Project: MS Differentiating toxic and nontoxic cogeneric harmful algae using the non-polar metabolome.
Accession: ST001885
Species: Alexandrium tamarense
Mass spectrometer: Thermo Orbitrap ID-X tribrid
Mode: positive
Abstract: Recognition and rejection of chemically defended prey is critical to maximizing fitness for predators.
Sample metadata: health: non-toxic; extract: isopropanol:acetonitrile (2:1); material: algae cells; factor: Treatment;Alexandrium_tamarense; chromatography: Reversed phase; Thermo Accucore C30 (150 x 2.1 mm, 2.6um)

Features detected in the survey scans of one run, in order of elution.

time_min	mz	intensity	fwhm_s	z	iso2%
2.13	758.574	3.6e5	2	-	-
2.13	616.442	3.5e5	4	-	-
2.13	966.694	3.3e5	3	-	-
2.14	618.380	2.1e6	3	1	-
2.14	385.292	1.4e6	3	1	-
2.14	548.301	1.3e6	3	1	-
2.14	576.332	1.2e6	3	1	-
2.14	408.368	9.9e5	3	1	-
2.14	364.306	9.1e5	3	-	-
2.14	632.395	8.0e5	3	1	-
2.14	701.282	5.6e5	3	1	-
2.14	227.201	3.4e5	6	-	-
2.14	754.512	3.2e5	2	-	-
2.14	392.337	3.2e5	3	-	-
2.14	1196.882	3.1e5	3	1	-
2.14	380.337	2.7e6	3	1	-
2.14	363.311	2.2e6	3	1	-
2.14	835.529	2.0e6	2	1	-
2.14	531.274	1.5e6	3	1	-
2.14	523.795	1.2e6	3	-	-
2.14	524.794	9.3e5	3	2	-
2.14	474.778	9.3e5	3	2	-
2.14	596.416	8.7e5	2	1	-
2.14	853.540	7.6e5	2	1	52
2.14	696.468	6.5e5	4	1	-
2.14	660.429	6.2e5	3	1	-
2.14	866.529	5.5e5	5	1	-
2.14	341.266	5.5e5	3	-	-
2.14	675.266	5.2e5	3	-	-
2.14	446.307	5.0e5	3	-	-
2.14	696.447	4.8e5	5	1	-
2.14	922.667	4.7e5	4	1	-
2.14	834.533	4.6e5	2	-	-
2.14	819.545	3.5e5	10	-	-
2.14	652.442	3.5e5	4	-	-
2.15	403.284	2.4e6	4	1	-
2.15	319.284	1.8e6	3	1	-
2.15	1055.622	1.3e6	3	1	-
2.15	590.351	1.1e6	3	1	-
2.15	473.779	8.3e5	3	-	-
2.15	852.478	7.8e5	3	1	-
2.15	830.574	7.4e5	3	1	-
2.15	704.452	7.3e5	4	1	-
2.15	878.641	7.3e5	3	1	-
2.15	634.453	4.5e5	3	-	-
2.15	848.585	4.0e5	3	-	-
2.15	544.384	3.3e5	4	-	-
2.15	669.319	3.2e5	3	-	-
2.16	530.803	2.3e6	3	2	-
2.16	531.802	2.1e6	3	2	-
2.16	755.521	2.0e6	3	1	16
2.16	1283.701	1.8e6	3	1	50
2.16	481.786	1.8e6	3	2	-
2.16	480.787	1.7e6	3	2	-
2.16	535.321	1.5e6	3	-	-
2.16	336.311	1.4e6	3	1	-
2.16	834.615	1.3e6	3	1	-
2.16	870.573	1.2e6	3	1	23
2.16	311.237	7.6e5	3	-	-
2.16	690.437	6.7e5	4	-	-
2.16	374.303	4.5e5	3	-	-
2.16	517.310	4.0e5	2	-	-
2.16	642.479	3.8e5	2	-	-
2.16	1307.780	3.7e5	3	-	-
2.16	275.258	3.2e5	3	-	-
2.17	488.794	2.9e6	3	2	-
2.17	746.563	2.8e6	3	1	-
2.17	880.509	2.5e6	3	1	-
2.17	352.321	2.2e6	3	1	-
2.17	630.379	2.1e6	3	1	-
2.17	790.589	1.9e6	3	1	-
2.17	312.363	1.6e6	2	-	-
2.17	675.401	1.3e6	4	-	-
2.17	859.449	1.3e6	3	1	-
2.17	1242.749	1.2e6	3	1	34
2.17	364.342	9.1e5	4	-	-
2.17	536.324	8.5e5	4	-	-
2.17	1220.767	8.0e5	4	1	38
2.17	173.449	6.4e5	3	-	-
2.17	710.395	6.2e5	3	-	-
2.17	524.297	5.7e5	4	-	-
2.17	758.520	5.7e5	3	1	-
2.17	595.342	5.5e5	4	1	-
2.17	1237.794	5.3e5	3	1	-
2.17	692.473	5.2e5	4	-	-
2.17	857.492	5.1e5	3	-	-
2.17	792.505	5.0e5	4	1	-
2.17	598.453	4.5e5	3	-	-
2.17	374.378	4.2e5	3	-	-
2.17	628.442	3.9e5	4	-	-
2.17	397.379	3.9e5	4	-	-
2.17	778.489	3.6e5	3	-	-
2.17	978.542	3.4e5	7	-	-
2.17	823.461	3.4e5	8	1	-
2.17	878.563	3.1e5	13	-	-
2.18	1284.687	8.3e5	2	1	-
2.18	642.458	8.0e5	2	1	-
2.18	918.573	7.6e5	7	1	-
2.18	554.426	6.2e5	2	-	-
2.18	1312.719	4.1e5	2	1	-
2.19	702.536	2.5e6	3	1	7
2.19	353.389	1.4e6	4	-	-
2.19	968.555	9.7e5	5	1	15
2.19	510.364	5.7e5	3	-	-
2.19	659.287	4.5e5	3	-	-
2.19	530.405	3.9e5	3	-	-
2.19	1257.584	3.2e5	2	-	-
2.20	609.198	2.6e6	3	1	15
2.20	658.510	2.6e6	3	1	-
2.20	980.558	2.5e6	5	1	24
2.20	962.547	2.3e6	4	1	-
2.20	669.256	2.2e6	3	1	8
2.20	964.563	2.1e6	9	1	21
2.20	1218.392	9.5e5	3	1	-
2.20	788.531	9.0e5	3	1	-
2.20	674.463	7.5e5	3	1	-
2.20	601.425	5.8e5	6	-	-
2.20	435.395	5.8e5	3	-	-
2.20	967.503	5.2e5	5	-	-
2.20	1217.390	5.1e5	2	-	-
2.20	650.225	4.9e5	4	-	-
2.20	624.426	4.2e5	3	-	-
2.20	546.400	4.0e5	4	-	-
2.20	794.520	3.3e5	2	-	-
2.20	420.332	3.2e5	3	-	-
2.20	510.400	3.2e5	3	-	-
2.21	614.484	3.1e6	3	1	5
2.21	584.416	2.2e6	3	1	-
2.21	640.205	1.4e6	3	1	15
2.21	889.612	8.8e5	3	1	-
2.21	623.178	7.6e5	4	1	-
2.21	523.374	7.0e5	3	-	-
2.21	880.593	6.8e5	3	1	-
2.21	868.524	6.2e5	6	1	-
2.21	844.557	5.6e5	4	1	-
2.21	665.500	5.1e5	3	2	-
2.21	576.426	4.9e5	3	-	-
2.21	934.662	3.9e5	2	-	-
2.21	963.606	3.1e5	7	-	-
2.21	619.439	3.1e5	3	-	-
2.21	1231.368	3.1e5	3	1	-
2.22	369.384	1.8e6	3	1	-
2.22	615.405	1.3e6	7	-	-
2.22	820.557	7.0e5	4	1	-
2.22	442.353	7.0e5	3	-	-
2.22	433.274	6.9e5	3	-	-
2.22	818.542	5.9e5	8	-	-
2.22	804.562	5.7e5	3	-	-
2.22	414.321	4.9e5	3	-	-
2.22	985.513	4.6e5	6	1	-
2.22	1007.632	3.8e5	3	1	-
2.23	822.467	8.4e5	3	1	-
2.23	862.568	6.1e5	9	1	-
2.23	969.518	5.8e5	8	1	-
2.23	575.413	3.5e5	4	-	-
2.23	554.463	3.2e5	3	-	-
2.24	664.419	2.7e6	3	1	-
2.24	430.389	2.6e6	3	1	-
2.24	788.568	1.1e6	3	1	-
2.24	914.599	8.9e5	4	1	24
2.24	666.458	7.4e5	4	1	-
2.24	894.573	6.6e5	3	-	-
2.24	694.521	5.9e5	3	-	-
2.24	531.387	5.2e5	3	-	-
2.24	921.592	5.0e5	7	-	-
2.24	928.563	4.3e5	5	1	-
2.24	878.578	4.0e5	5	-	-
2.24	692.452	3.7e5	7	-	-
2.24	864.514	3.6e5	4	1	-
2.24	896.625	3.4e5	3	-	-
2.24	660.462	3.4e5	4	-	-
2.24	980.709	3.3e5	4	-	-
2.24	355.368	3.2e5	3	-	-
2.24	840.562	3.1e5	3	-	-
2.25	794.503	3.1e6	3	1	10
2.25	736.500	6.2e5	3	1	-
2.25	796.534	5.0e5	3	-	-
2.25	798.537	4.2e5	3	1	-
2.25	607.183	4.1e5	3	-	-
2.25	847.487	3.9e5	5	1	-
2.25	684.267	3.5e5	3	-	-
2.25	510.436	3.5e5	3	-	-
2.25	689.222	3.3e5	2	-	-
2.26	898.604	2.3e6	3	1	-
2.26	882.609	2.1e6	4	1	-
2.26	371.101	1.9e6	3	1	14
2.26	680.473	1.6e6	4	1	-
2.26	582.207	1.3e6	3	1	29
2.26	487.361	9.5e5	3	1	-
2.26	882.573	8.5e5	4	1	-
2.26	821.445	6.8e5	3	1	-
2.26	537.149	5.5e5	3	-	-
2.26	936.683	5.1e5	2	-	-
2.26	736.479	3.9e5	4	-	-
2.26	694.489	3.4e5	4	1	-
2.26	737.482	3.1e5	3	-	-
2.26	803.434	2.4e6	3	1	6
2.26	798.479	1.7e6	3	1	-
2.26	816.490	1.7e6	6	1	11
2.26	443.334	1.2e6	3	1	-
